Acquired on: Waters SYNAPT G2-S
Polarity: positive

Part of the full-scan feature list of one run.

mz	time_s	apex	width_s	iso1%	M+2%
142.048	326	1.7e2	7	-	-
837.090	329	4.7e2	6	-	-
410.019	329	2.1e2	3	-	-
101.025	329	2.0e2	4	-	-
210.121	329	1.4e2	6	-	-
137.082	329	1.2e2	7	-	-
84.014	329	1.3e2	5	-	-
136.945	330	2.2e2	6	-	-
125.040	330	2.8e2	14	-	-
69.048	331	2.5e2	11	-	-
85.011	331	1.4e2	7	-	-
154.990	331	1.3e2	3	-	-
172.955	331	2.9e2	3	-	-
385.062	331	2.0e2	7	-	-
195.131	332	1.6e2	4	-	-
365.103	332	2.0e2	4	-	-
227.096	332	1.8e2	11	-	-
334.225	332	1.3e2	8	-	-
410.016	333	1.7e2	3	-	-
419.573	333	2.4e2	4	-	-
102.984	333	2.3e2	3	-	-
518.178	333	2.2e2	7	-	-
105.008	333	2.2e2	2	-	-
187.138	333	1.7e2	5	-	-
222.120	333	1.0e2	6	-	-
487.127	333	7.3e1	4	-	-
101.024	334	1.6e2	4	-	-
158.026	334	2.5e2	30	-	-
172.957	335	2.2e2	10	-	-
154.947	335	1.9e2	5	-	-
197.138	335	1.5e2	8	-	-
157.146	336	9.2e1	6	-	-
149.038	336	4.1e2	4	-	-
150.126	336	3.6e2	4	-	-
214.966	336	2.4e2	7	-	-
217.118	337	1.8e2	4	-	-
136.947	337	1.8e2	5	-	-
688.109	337	2.0e2	9	-	-
838.098	337	1.8e2	4	-	-
170.141	338	2.3e2	7	-	-
